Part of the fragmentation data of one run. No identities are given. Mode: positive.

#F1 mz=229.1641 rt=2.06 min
70.0704, 3367
72.0860, 852
86.1007, 8184
116.0752, 10000
130.0996, 477
136.9331, 466

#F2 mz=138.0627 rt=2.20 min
78.0391, 2355
79.0452, 1113
96.0483, 1866
108.0482, 493
124.0422, 825
138.0587, 10000

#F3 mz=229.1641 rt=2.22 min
69.0757, 615
70.0705, 3389
86.1011, 7080
116.0746, 10000
117.0787, 530

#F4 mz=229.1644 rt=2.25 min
69.0759, 421
70.0704, 3328
86.1004, 6235
116.0746, 10000

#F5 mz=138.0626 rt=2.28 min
78.0385, 2810
79.0463, 2681
80.0542, 293
93.0648, 318
96.0484, 3223
108.0491, 2048
110.0648, 398
111.0360, 440
124.0435, 806
138.0591, 10000

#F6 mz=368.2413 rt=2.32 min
95.0650, 679
110.0760, 10000
120.0854, 1265
129.1086, 622
130.0675, 721
130.0876, 629
136.0651, 883
138.0691, 693
144.0844, 3088
145.0859, 954
162.0571, 4141
164.1227, 2502
178.1377, 3745
209.1420, 3633
223.1574, 5420
235.0846, 714
237.1322, 679
251.1545, 1003

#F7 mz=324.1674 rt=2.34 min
70.0708, 500
84.0839, 505
86.1012, 829
110.0744, 437
120.0850, 10000
121.0890, 840
129.1048, 1130
130.0904, 665
137.0624, 721
144.0852, 1426
147.1190, 557
149.0624, 573
166.0909, 670
170.0604, 432
177.1058, 1493
204.1370, 511
213.1266, 778

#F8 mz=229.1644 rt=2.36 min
70.0707, 3115
72.0862, 1725
86.1009, 5630
116.0745, 10000
117.0782, 565

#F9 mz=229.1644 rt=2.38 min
70.0704, 3069
72.0861, 1826
86.1007, 5049
116.0745, 10000
117.0770, 427

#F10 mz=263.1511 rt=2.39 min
70.0712, 972
72.0857, 1002
84.0504, 691
86.1006, 875
110.0748, 699
120.0845, 594
122.0407, 630
130.0699, 663
132.0848, 1558
137.0635, 10000
142.0683, 573
144.0845, 1588
159.0950, 1693
170.0637, 1583
179.0733, 487
188.0737, 501
250.1479, 881

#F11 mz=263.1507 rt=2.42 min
70.0699, 775
86.1007, 1093
110.0761, 440
122.0389, 421
130.0703, 468
132.0827, 1156
137.0637, 10000
144.0855, 1289
159.0949, 1328
160.0992, 406
170.0635, 1891
179.0715, 468
250.1471, 765

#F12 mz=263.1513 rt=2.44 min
70.0693, 792
72.0873, 506
84.0846, 583
86.1016, 1328
110.0763, 712
120.0854, 807
122.0414, 452
129.1078, 411
130.0685, 488
132.0835, 614
137.0632, 10000
142.0676, 602
144.0834, 1077
159.0953, 879
170.0624, 1254
250.1424, 797

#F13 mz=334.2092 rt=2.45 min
84.0500, 1108
86.1014, 3638
102.0593, 2400
112.0805, 784
129.1069, 977
130.0894, 10000
132.1053, 1200
136.0792, 1016
147.1189, 661
155.0847, 963
157.1005, 1248
162.0575, 1138
173.0955, 2683
175.1125, 2505
187.1478, 1396
197.1324, 981
232.1124, 1016
233.1513, 1322

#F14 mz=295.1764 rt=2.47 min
69.0734, 767
84.0852, 2876
86.1016, 10000
87.1021, 761
101.0748, 732
110.0752, 2162
120.0847, 3694
123.0476, 1285
129.1063, 1395
130.0899, 2283
136.0775, 5083
137.0627, 1481
147.0487, 853
147.1173, 1844
162.0596, 686
165.0570, 2063
166.0924, 1631
182.0865, 1187

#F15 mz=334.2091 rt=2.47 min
74.0643, 909
84.0477, 1256
86.1012, 3020
102.0597, 2126
110.0726, 636
112.0792, 1503
120.0851, 749
129.1048, 718
130.0902, 10000
132.1050, 1771
136.0794, 1920
157.0992, 737
162.0588, 1124
173.0964, 2318
175.1114, 1869
197.1318, 1077
233.1530, 1327
243.1372, 1272

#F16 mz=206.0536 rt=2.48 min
84.0841, 575
91.0602, 419
103.0594, 1787
105.0366, 414
105.0486, 541
120.0854, 4331
132.0486, 7671
133.0517, 443
146.0624, 633
160.0427, 2590
178.0531, 10000
206.0505, 536

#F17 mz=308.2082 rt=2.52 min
84.0847, 842
86.1011, 649
110.0750, 764
113.0760, 485
129.1061, 403
137.1111, 10000
138.1138, 867
205.1728, 410
220.1841, 895
221.1676, 3625
222.1722, 436
222.2010, 634
262.1940, 1274
264.2101, 5677
265.2130, 749
266.1884, 2567
267.1922, 433

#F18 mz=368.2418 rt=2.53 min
70.0717, 665
86.1021, 505
95.0661, 509
110.0752, 10000
111.0781, 647
120.0846, 698
130.0882, 585
136.0802, 1448
159.1168, 1567
162.0588, 9082
164.1212, 3315
175.1205, 556
178.1366, 2040
190.0540, 753
208.0634, 542
209.1429, 4155
223.1574, 2542
237.1360, 836

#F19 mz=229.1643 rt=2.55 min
70.0703, 3157
86.1009, 4375
116.0747, 10000
117.0780, 458

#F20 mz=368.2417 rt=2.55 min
72.0857, 484
110.0749, 8232
111.0770, 459
120.0851, 583
136.0811, 982
138.0718, 724
156.0798, 495
159.1167, 2191
162.0586, 10000
163.0619, 730
164.1214, 3105
178.1377, 1248
190.0560, 685
192.1159, 439
208.0638, 569
209.1423, 3816
223.1593, 2264
237.1368, 956

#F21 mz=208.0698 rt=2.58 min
116.0536, 1344
134.0636, 1780
144.0480, 2352
148.0426, 612
162.0583, 10000
163.0618, 706

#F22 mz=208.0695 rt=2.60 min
116.0533, 1318
134.0637, 1704
144.0483, 2408
148.0427, 792
162.0586, 10000
163.0618, 681

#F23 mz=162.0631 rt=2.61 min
89.0432, 3604
91.0590, 421
105.0492, 558
106.0697, 779
107.0530, 810
116.0533, 10000
117.0587, 1071
133.0560, 567
134.0635, 3967
144.0484, 6147
145.0507, 570

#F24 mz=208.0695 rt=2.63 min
116.0534, 1392
134.0637, 1787
144.0481, 2666
148.0429, 858
162.0584, 10000
163.0618, 631

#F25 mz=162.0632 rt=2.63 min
89.0431, 3433
105.0484, 407
106.0696, 520
107.0531, 1165
116.0532, 10000
117.0583, 970
133.0548, 862
134.0634, 3569
144.0482, 5073
145.0544, 616

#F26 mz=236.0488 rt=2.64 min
86.0999, 764
110.0750, 1065
116.0528, 1304
133.0570, 842
134.0640, 1411
144.0471, 2456
148.0446, 660
161.0503, 2278
162.0585, 10000
163.0641, 1205
174.0259, 615
178.0525, 1370
202.0204, 834
208.0052, 648
210.0484, 1378
220.0309, 1057
226.0180, 594
228.0590, 644

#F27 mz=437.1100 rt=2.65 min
116.0736, 442
162.0583, 3276
190.0526, 585
208.0642, 649
229.1579, 547
230.0450, 10000
231.0485, 1245
264.0199, 759
282.0301, 1793

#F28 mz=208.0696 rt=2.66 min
116.0532, 1313
134.0637, 1746
144.0482, 2590
148.0428, 798
162.0585, 10000
163.0615, 609

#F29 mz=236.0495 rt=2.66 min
84.0861, 736
86.1006, 1184
116.0538, 1722
133.0568, 1476
134.0655, 1877
144.0476, 2299
146.0643, 701
148.0452, 690
161.0499, 1909
162.0585, 10000
163.0599, 842
176.0736, 565
178.0526, 1508
202.0169, 1040
210.0484, 939
220.0302, 989
228.0580, 709
233.9885, 662

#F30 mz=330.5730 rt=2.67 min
134.0636, 441
144.0491, 659
162.0585, 10000
163.0616, 892
190.0529, 593
192.0356, 447
202.0205, 775
208.0645, 558
210.0461, 840
220.0307, 794
228.0569, 690
238.0413, 1100
246.0095, 811
254.0337, 740
256.0511, 1436
264.0206, 2006
282.0316, 4587
300.0427, 889

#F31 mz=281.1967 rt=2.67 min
86.1008, 2537
120.0841, 591
136.0802, 498
137.0633, 10000
138.0664, 1019
147.0941, 642
162.0567, 940
179.0746, 491
225.0778, 407
264.1613, 445

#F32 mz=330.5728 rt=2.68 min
134.0634, 428
144.0476, 482
162.0585, 10000
163.0620, 983
187.1478, 556
190.0529, 618
202.0207, 473
208.0623, 510
210.0475, 800
220.0310, 887
228.0556, 685
238.0415, 1175
246.0110, 577
254.0361, 684
256.0503, 1401
264.0209, 1897
282.0311, 3813
300.0407, 754

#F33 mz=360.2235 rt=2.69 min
70.0707, 819
84.0823, 468
86.1010, 10000
87.1033, 728
102.0596, 1035
102.0961, 2871
123.1206, 1361
129.1066, 521
158.0975, 468
159.0934, 555
162.0600, 848
181.1001, 1614
199.1827, 2147
200.1304, 1018
201.1320, 546
227.1793, 497
229.1588, 753
247.1317, 1403

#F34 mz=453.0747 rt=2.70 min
86.1014, 1741
110.0748, 3257
120.0845, 1175
129.1062, 878
156.0799, 2018
162.0565, 2756
175.1253, 838
208.0637, 1270
209.1412, 2222
215.1427, 833
230.0462, 1011
245.1882, 2554
246.0153, 1790
256.0510, 1398
264.0210, 3367
282.0317, 10000
283.0345, 1418
300.0416, 1914

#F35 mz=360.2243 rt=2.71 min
70.0712, 1025
84.0499, 1119
84.0858, 1064
86.1009, 10000
102.0956, 1619
110.0749, 635
123.1196, 690
159.0956, 875
162.0589, 1005
175.1225, 674
181.1008, 1799
185.1670, 620
199.1853, 2084
200.1326, 1659
209.0972, 1339
229.1555, 955
246.1828, 655
247.1309, 1219

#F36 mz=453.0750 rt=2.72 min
86.1010, 5435
87.1032, 850
110.0759, 2561
120.0833, 1102
132.1054, 1077
162.0595, 2542
202.0209, 783
208.0641, 794
209.1428, 1464
238.0412, 875
244.1686, 801
245.1887, 10000
246.0138, 1761
246.1935, 1315
256.0518, 1453
264.0214, 4224
282.0308, 9146
300.0412, 1711

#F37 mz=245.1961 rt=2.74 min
69.0761, 980
86.1013, 10000
116.0526, 503
134.0647, 566
144.0483, 864
162.0586, 6353
192.0354, 688
210.0466, 1122
220.0297, 995
228.0590, 741
236.0238, 473
238.0407, 1028

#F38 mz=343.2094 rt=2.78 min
70.0700, 3081
84.0866, 1367
86.1013, 6001
87.0598, 1595
110.0768, 2158
116.0745, 3611
120.0829, 958
127.0909, 1236
129.1065, 1991
138.0957, 1783
141.1059, 3987
155.0876, 1261
155.1223, 8340
183.1166, 4089
200.1430, 10000
201.1289, 1044
201.1433, 1084
229.1566, 4756

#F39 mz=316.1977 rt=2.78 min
70.0703, 2551
84.0842, 1492
86.1013, 8804
110.0754, 3865
116.0743, 8379
120.0844, 1190
128.1109, 856
130.0908, 1418
132.1067, 829
136.0794, 991
146.0639, 1398
157.1005, 1132
173.1329, 10000
188.0717, 892
199.1855, 991
259.1202, 798
277.1313, 2352
302.1232, 903

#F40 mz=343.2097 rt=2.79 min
70.0691, 2686
86.1008, 7622
87.0599, 1149
110.0744, 1740
116.0740, 4294
120.0845, 1181
127.0882, 1169
129.1042, 1239
136.0807, 878
138.0952, 1604
141.1055, 5205
155.1210, 8037
166.0881, 890
183.1160, 4319
200.1425, 10000
201.1449, 952
229.1564, 4270
251.1506, 1218

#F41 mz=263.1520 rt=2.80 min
61.0182, 579
72.0847, 579
84.0848, 945
86.1007, 1305
91.0596, 726
103.0584, 802
104.0558, 1454
110.0740, 2554
116.0736, 1206
120.0845, 10000
130.0686, 821
141.1026, 652
145.0326, 1483
149.0639, 690
170.0633, 665
177.0581, 2052
215.1411, 633
253.0940, 608

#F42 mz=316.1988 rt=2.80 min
70.0696, 945
72.0860, 1034
84.0855, 1061
86.1009, 6812
110.0745, 2876
116.0740, 5552
120.0840, 1259
128.1107, 1014
129.1065, 801
130.0912, 942
173.1320, 10000
199.1819, 1058
229.1568, 1034
231.0786, 1322
259.1224, 1354
277.1319, 4526
284.1172, 814
302.1240, 1210

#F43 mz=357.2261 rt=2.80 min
70.0710, 3494
83.0662, 1620
84.0489, 3142
86.1010, 4370
110.0740, 2227
116.0743, 4072
129.0692, 4028
132.1058, 1664
141.0699, 2034
146.0644, 1329
152.1105, 1993
169.1376, 2649
196.1476, 9717
197.1313, 10000
199.1108, 4539
214.1578, 8540
224.1423, 1311
243.1356, 1351

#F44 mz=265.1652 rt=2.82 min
72.0860, 2136
86.1011, 615
91.0595, 407
103.0583, 861
104.0574, 790
110.0749, 522
116.0739, 1552
117.0373, 400
120.0847, 10000
121.0875, 975
145.0317, 1841
149.0632, 599
162.0584, 459
166.0904, 698
177.0583, 2343

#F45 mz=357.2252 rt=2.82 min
70.0703, 3137
83.0659, 1117
84.0499, 3000
86.1009, 3501
101.0762, 1379
110.0753, 1598
116.0749, 3577
129.0699, 4326
141.0705, 2079
152.1106, 1656
169.1366, 3018
196.1476, 6685
197.1313, 10000
198.1367, 1117
199.1099, 2520
214.1581, 4790
229.1561, 1284
243.1364, 1448

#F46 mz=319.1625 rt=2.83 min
86.1011, 3325
116.0755, 725
120.0842, 838
128.1113, 775
150.0592, 827
151.0654, 916
151.1264, 1743
173.1313, 3716
174.1367, 648
231.0799, 2096
233.1430, 945
259.1215, 2854
276.2100, 718
277.1318, 10000
278.1325, 773
278.2264, 1576
284.1175, 1763
302.1285, 3140

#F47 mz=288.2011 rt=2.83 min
70.0709, 956
72.0855, 1261
84.0851, 596
86.1008, 7886
110.0750, 1405
116.0743, 3767
120.0849, 3833
127.0901, 1171
129.1063, 3645
130.0922, 759
143.1213, 10000
144.1238, 531
147.1161, 659
152.0842, 437
158.0959, 627
175.1225, 909
178.1374, 592
255.1474, 1138

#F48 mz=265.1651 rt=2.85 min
70.0706, 455
72.0861, 1094
103.0586, 1106
116.0743, 1482
120.0848, 10000
121.0878, 833
145.0324, 923
166.0905, 461
177.0585, 1321

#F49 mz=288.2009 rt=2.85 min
70.0704, 1464
72.0856, 1573
86.1012, 7021
87.1044, 410
110.0754, 794
116.0744, 4060
120.0845, 3369
121.0857, 438
127.0894, 543
129.1062, 3257
130.0905, 528
143.1216, 10000
144.1248, 558
175.1215, 605
255.1481, 618

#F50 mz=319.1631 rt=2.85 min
86.1006, 2124
110.0753, 538
128.1118, 677
132.0476, 483
150.0584, 637
151.1263, 553
159.1159, 1377
173.1319, 3484
174.1352, 591
231.0797, 2908
233.1418, 909
259.1214, 3235
277.1318, 10000
278.1352, 1321
278.2249, 446
284.1157, 1396
302.1267, 3022
303.1294, 432

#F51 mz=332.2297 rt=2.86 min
70.0694, 1052
72.0864, 838
74.0646, 578
86.1006, 4026
101.0745, 1000
110.0760, 944
116.0760, 1087
120.0846, 1785
121.0884, 629
128.1110, 789
129.1050, 673
142.1254, 2009
143.1213, 1353
156.0799, 686
173.1315, 5352
187.1471, 10000
188.0732, 656
188.1497, 1019

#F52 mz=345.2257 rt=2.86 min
70.0707, 1990
72.0858, 3589
86.1013, 7739
110.0738, 2041
116.0747, 4507
127.0902, 4751
132.1054, 1689
138.0960, 1700
141.1064, 10000
152.0751, 2693
155.1214, 6279
166.0915, 1508
169.1002, 3242
183.1161, 4343
186.1261, 8145
200.1423, 7065
201.1289, 2397
329.1175, 1655

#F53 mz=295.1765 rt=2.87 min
86.1006, 562
91.0586, 1844
119.0530, 1838
136.0794, 10000
137.0823, 870

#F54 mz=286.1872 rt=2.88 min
70.0710, 1304
72.0858, 2607
86.1006, 8882
110.0754, 777
116.0744, 8433
120.0849, 1783
129.1058, 6289
130.0893, 494
132.1042, 412
143.1210, 10000
144.1261, 444
159.0955, 737
171.0939, 460
175.1212, 731
214.1008, 1321

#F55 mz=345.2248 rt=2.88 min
72.0852, 2401
86.1008, 9434
110.0767, 2198
116.0757, 4658
127.0903, 4565
129.1069, 2472
132.1033, 1833
141.1063, 10000
147.1166, 1722
152.0738, 3320
155.1226, 3489
169.1015, 4226
183.1150, 3562
186.1264, 9956
200.1425, 5918
201.1265, 2871
215.1410, 1592
329.1160, 1617

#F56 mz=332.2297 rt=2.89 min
70.0713, 599
72.0862, 1117
74.0652, 978
86.1014, 2062
101.0752, 1392
110.0756, 495
116.0745, 1075
120.0844, 2097
121.0862, 756
128.1118, 1993
129.1064, 1078
132.0476, 583
136.0799, 717
157.1375, 708
167.0765, 555
173.1317, 10000
174.1354, 854
187.1478, 3271

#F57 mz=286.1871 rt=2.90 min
70.0696, 2081
72.0869, 709
84.0846, 874
86.1007, 9355
87.1056, 418
110.0748, 1704
116.0743, 10000
120.0860, 1076
129.1068, 3091
130.0931, 718
142.0899, 520
143.1213, 9014
147.1169, 931
156.0786, 1245
159.0973, 904
185.1011, 425
186.1065, 661
214.1009, 2028

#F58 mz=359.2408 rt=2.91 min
83.0653, 1385
84.0486, 3809
86.1005, 3486
116.0751, 1814
129.0701, 3176
132.1050, 1700
138.0960, 2810
152.1099, 2100
155.1216, 2428
182.1322, 5630
183.1159, 10000
196.1470, 5757
197.1320, 7192
200.1441, 3032
201.1248, 1340
214.1582, 3054
224.1444, 1353
341.2201, 1437

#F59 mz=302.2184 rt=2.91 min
70.0700, 1340
72.0856, 1599
84.0858, 1008
86.1008, 10000
110.0748, 4280
116.0737, 2915
120.0849, 923
130.0895, 721
132.0838, 875
136.0790, 2223
137.0634, 1016
138.0715, 745
143.1208, 2433
147.1161, 814
156.0805, 4724
157.1374, 5938
188.0755, 838
195.0953, 2612

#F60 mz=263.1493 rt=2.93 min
70.0705, 661
103.0585, 1021
116.0745, 2434
120.0849, 10000
121.0879, 760

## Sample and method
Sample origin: Mus musculus
Mass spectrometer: impact
This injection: latitude and longitude as deposited: 32.84 N, 117.26 W; time: day 3 post-infection; material: feces; extract: 50% methanol; health: Chagas disease (infected); treatment: Trypanosoma cruzi infection (CL+Luc); method: LC-MS C18 positive ESI, maXis Impact; infection phase: post
Keywords: Chagas, fecal, Trypanosoma cruzi
Accession: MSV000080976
